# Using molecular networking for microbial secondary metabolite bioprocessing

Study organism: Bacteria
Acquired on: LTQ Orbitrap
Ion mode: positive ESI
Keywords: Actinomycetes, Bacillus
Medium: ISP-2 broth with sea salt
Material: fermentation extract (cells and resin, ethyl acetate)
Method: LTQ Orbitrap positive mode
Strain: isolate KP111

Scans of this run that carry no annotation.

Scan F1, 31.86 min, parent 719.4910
463.250[1000],
204.243[347],
464.254[191],
719.490[116],
644.894[113],
273.817[107],
284.077[102],
577.512[96],
419.225[80],
329.027[79],
273.049[68],
199.042[66],
251.912[64],
204.159[63]

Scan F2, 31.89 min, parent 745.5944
489.354[1000],
573.483[330],
490.357[233],
273.817[216],
204.239[154],
551.501[70],
574.487[65],
644.893[44]

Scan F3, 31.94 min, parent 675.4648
419.224[1000],
273.817[348],
204.241[277],
420.227[151],
675.462[106],
644.889[84],
587.412[74],
284.077[68],
251.908[54],
447.837[52],
264.103[51],
651.847[46],
329.025[44],
441.444[41]

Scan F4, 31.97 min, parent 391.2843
149.023[1000],
167.034[315],
279.158[283],
204.243[268],
273.817[95],
284.077[66],
199.037[51],
272.272[51],
271.726[50],
272.036[50],
329.019[49],
272.304[49],
272.752[48],
265.747[47]

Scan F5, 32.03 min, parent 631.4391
375.198[1000],
273.818[415],
204.244[321],
376.203[112],
329.028[84],
284.077[72],
204.160[62],
251.910[61],
199.042[59],
308.115[59],
493.447[56],
631.433[50],
448.455[49],
229.004[46]

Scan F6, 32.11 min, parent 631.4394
375.198[1000],
273.817[613],
204.243[427],
264.102[112],
447.828[102],
329.018[100],
284.077[82],
376.198[78],
349.182[73],
275.902[73],
251.903[64],
459.530[62],
443.762[61],
204.159[59]

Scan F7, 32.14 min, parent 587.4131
331.172[1000],
273.817[660],
204.243[521],
332.175[136],
284.077[134],
264.103[103],
204.158[103],
251.896[97],
329.010[75],
265.915[74],
329.022[70],
199.032[69],
470.079[69],
447.836[67]

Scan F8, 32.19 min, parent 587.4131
331.172[1000],
273.818[652],
204.243[516],
332.175[139],
284.078[128],
329.034[105],
264.105[103],
251.916[100],
537.387[89],
199.046[79],
270.711[73],
454.017[71],
160.133[69],
424.074[67]

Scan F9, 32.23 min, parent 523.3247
463.302[1000],
464.306[257],
365.265[245],
403.281[102],
204.243[50],
366.269[41]

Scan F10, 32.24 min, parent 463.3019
403.281[1000],
404.284[226],
273.817[143],
204.245[113],
381.299[95]

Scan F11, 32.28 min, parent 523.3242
463.302[1000],
365.265[244],
464.305[237],
403.281[106],
273.817[58],
204.244[53],
366.269[47]

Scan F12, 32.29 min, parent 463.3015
403.281[1000],
404.284[209],
381.299[127],
204.250[116],
204.242[91],
447.840[48],
273.817[45]

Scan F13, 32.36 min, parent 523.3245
463.301[1000],
464.305[261],
365.265[241],
273.818[165],
204.244[123],
403.280[84],
357.188[75],
366.269[47]

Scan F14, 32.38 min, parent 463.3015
403.281[1000],
273.817[510],
204.249[306],
404.284[237],
284.077[98],
204.240[91],
381.300[91],
329.012[89],
251.901[87],
264.104[79],
199.032[69],
204.163[65],
447.821[62],
312.942[62]

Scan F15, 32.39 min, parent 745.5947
489.354[1000],
573.484[303],
490.357[302],
273.817[127],
574.487[107],
204.244[86],
551.502[71],
491.359[43]

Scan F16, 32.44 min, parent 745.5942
489.354[1000],
573.483[336],
490.357[223],
273.817[144],
204.242[112],
574.486[94],
551.502[78]

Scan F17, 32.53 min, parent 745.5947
489.354[1000],
573.484[309],
490.357[228],
273.817[149],
204.244[105],
574.487[86],
551.501[82]

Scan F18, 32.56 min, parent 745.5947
489.354[1000],
573.484[281],
490.358[276],
273.817[131],
574.487[109],
204.243[98],
551.502[67]

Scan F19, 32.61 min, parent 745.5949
489.353[1000],
573.483[288],
490.357[265],
273.817[136],
204.244[98],
551.502[81],
574.486[74]

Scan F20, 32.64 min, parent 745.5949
489.354[1000],
573.483[300],
490.357[280],
273.817[117],
574.487[93],
204.243[84],
551.501[61],
491.360[47]

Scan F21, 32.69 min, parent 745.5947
489.353[1000],
490.357[289],
573.483[283],
574.487[111],
273.817[109],
204.241[86],
551.502[69]

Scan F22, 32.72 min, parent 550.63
298.346[1000],
273.817[541],
439.265[484],
204.245[407],
299.351[131],
284.077[118],
329.000[86],
264.103[84],
204.160[75],
265.746[63],
240.028[61],
265.720[59],
173.870[58],
191.137[56]

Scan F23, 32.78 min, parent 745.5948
489.354[1000],
490.357[296],
573.483[271],
273.817[95],
574.488[92],
551.501[83],
204.245[78]

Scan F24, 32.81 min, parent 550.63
298.346[1000],
273.817[581],
204.245[471],
439.265[443],
299.350[129],
284.076[123],
447.825[99],
327.141[90],
264.104[88],
204.161[87],
537.339[83],
199.042[79],
199.031[70],
168.122[67]

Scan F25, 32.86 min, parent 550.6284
298.346[1000],
273.817[710],
439.265[584],
204.244[561],
299.350[191],
329.016[117],
199.035[114],
447.826[114],
284.078[114],
251.901[109],
327.140[104],
264.104[96],
204.160[94],
308.112[88]

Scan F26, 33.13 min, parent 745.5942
489.353[1000],
573.483[304],
490.357[239],
574.486[85],
551.501[73],
204.243[70]

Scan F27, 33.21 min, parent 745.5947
489.354[1000],
573.483[297],
490.357[222],
273.817[112],
574.486[84],
204.243[81],
551.501[78]

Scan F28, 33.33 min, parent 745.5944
489.354[1000],
573.483[314],
490.357[234],
273.817[117],
574.487[99],
204.245[91],
551.501[86]

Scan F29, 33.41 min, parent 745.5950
489.354[1000],
573.484[307],
490.357[289],
574.486[114],
273.818[104],
204.245[77],
551.502[77]

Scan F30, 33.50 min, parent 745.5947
489.353[1000],
573.483[303],
490.357[297],
574.487[122],
273.817[102],
204.243[73],
551.502[60],
491.360[46]

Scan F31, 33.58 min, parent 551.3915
439.265[1000],
327.140[243],
440.269[215],
273.817[56],
204.245[49]

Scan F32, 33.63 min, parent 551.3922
439.265[1000],
327.140[267],
440.269[206],
273.817[44]

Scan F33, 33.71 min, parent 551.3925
439.265[1000],
327.140[246],
440.269[186]

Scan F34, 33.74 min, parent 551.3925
439.265[1000],
327.140[242],
440.269[230],
328.144[42]

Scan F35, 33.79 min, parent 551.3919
439.265[1000],
327.140[253],
440.268[231]

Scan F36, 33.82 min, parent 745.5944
489.353[1000],
490.357[291],
573.483[287],
574.487[115],
273.817[106],
204.246[78],
551.502[77]

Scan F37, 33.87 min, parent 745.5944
489.353[1000],
573.483[298],
490.357[275],
273.817[113],
574.486[95],
204.247[85],
551.501[85]

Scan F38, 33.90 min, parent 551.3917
439.265[1000],
440.268[244],
327.140[238]

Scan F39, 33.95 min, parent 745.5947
489.353[1000],
490.357[264],
573.483[256],
574.486[101],
204.246[95],
551.502[80]

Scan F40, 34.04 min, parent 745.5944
489.354[1000],
573.483[283],
490.357[258],
273.817[133],
574.487[96],
204.245[93],
551.501[77]

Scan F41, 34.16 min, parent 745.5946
489.353[1000],
573.484[310],
490.357[279],
574.486[114],
273.817[95],
204.249[80],
551.501[67]

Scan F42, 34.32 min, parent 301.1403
189.015[1000],
273.817[359],
204.253[291],
171.005[217],
284.078[65],
251.919[60],
199.045[59],
264.103[53],
204.169[47],
185.022[41]

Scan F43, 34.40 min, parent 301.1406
189.016[1000],
171.005[250],
204.250[227],
273.817[66],
273.051[55],
272.193[47],
199.050[45]

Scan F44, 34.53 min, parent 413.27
301.141[1000],
273.818[459],
204.253[356],
284.078[99],
199.051[90],
204.169[88],
251.924[86],
329.046[77],
402.207[65],
318.858[49],
265.719[48],
221.916[48],
137.895[47],
395.832[47]

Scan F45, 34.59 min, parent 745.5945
489.354[1000],
573.483[299],
490.357[244],
204.253[95],
574.487[94],
551.502[81]

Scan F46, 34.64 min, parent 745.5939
489.354[1000],
573.484[289],
490.357[229],
273.817[129],
574.487[101],
551.501[97],
204.252[97]

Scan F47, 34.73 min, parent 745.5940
489.353[1000],
573.483[272],
490.357[196],
273.817[118],
574.486[91],
204.252[90],
551.502[68]

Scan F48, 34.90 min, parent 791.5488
507.275[1000],
273.817[320],
791.544[255],
508.278[204],
463.250[93],
644.900[89],
251.916[65],
284.078[59],
264.103[58],
756.605[49],
447.848[48],
329.034[46],
509.281[43]

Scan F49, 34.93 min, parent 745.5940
489.353[1000],
573.483[306],
490.357[296],
463.250[245],
727.525[111],
273.817[110],
574.486[104],
204.250[79],
551.500[73]

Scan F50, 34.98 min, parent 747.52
489.353[1000],
463.249[528],
490.357[399],
573.483[317],
574.485[158],
273.817[148],
204.251[116],
464.252[94],
551.503[68],
747.519[66],
491.358[60],
728.528[49]

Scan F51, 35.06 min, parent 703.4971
419.223[1000],
273.817[320],
204.251[247],
703.493[139],
420.228[136],
615.442[103],
644.915[78],
375.196[77],
651.963[65],
284.077[60],
204.167[51],
251.919[51],
257.835[47],
329.036[47]

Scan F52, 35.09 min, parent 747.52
489.353[1000],
490.357[539],
463.249[392],
573.483[275],
574.487[186],
273.817[166],
204.253[132],
464.253[69],
728.529[63],
552.503[55],
491.360[54],
747.520[47],
551.503[44]

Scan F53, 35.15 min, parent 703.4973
419.224[1000],
273.817[323],
204.251[198],
420.229[169],
703.491[155],
615.440[75],
375.198[75],
284.077[58],
644.875[56],
251.902[52],
199.034[49],
329.018[49]

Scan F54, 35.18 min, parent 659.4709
375.198[1000],
273.817[302],
204.252[223],
376.201[141],
571.415[85],
644.905[60],
284.078[56],
349.182[51],
329.034[49],
199.047[49],
659.469[49],
447.850[48],
331.174[48],
651.892[45]

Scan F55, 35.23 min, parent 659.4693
375.198[1000],
273.817[225],
204.255[191],
376.201[126],
571.415[66],
284.077[55],
644.883[52],
331.173[45],
659.469[45],
251.907[44]

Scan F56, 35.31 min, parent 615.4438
331.171[1000],
273.817[384],
204.256[309],
332.174[140],
527.388[70],
284.078[67],
329.018[60],
204.173[56],
264.103[55],
199.033[49],
305.155[48],
265.729[43],
251.904[42]

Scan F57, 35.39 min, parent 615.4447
331.171[1000],
273.817[592],
204.256[442],
332.175[127],
447.835[111],
251.907[99],
284.077[93],
204.171[92],
329.021[89],
305.157[70],
265.795[70],
527.392[66],
365.859[64],
182.987[62]

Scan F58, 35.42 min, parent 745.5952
489.353[1000],
573.483[294],
490.357[240],
551.502[90],
574.486[89],
204.252[78]

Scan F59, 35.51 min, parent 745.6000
489.353[1000],
573.483[315],
490.357[245],
574.486[110],
273.817[107],
204.256[82],
551.502[77]

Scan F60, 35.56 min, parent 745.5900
489.353[1000],
573.483[286],
490.357[239],
273.817[115],
574.486[97],
204.255[87],
551.502[81]
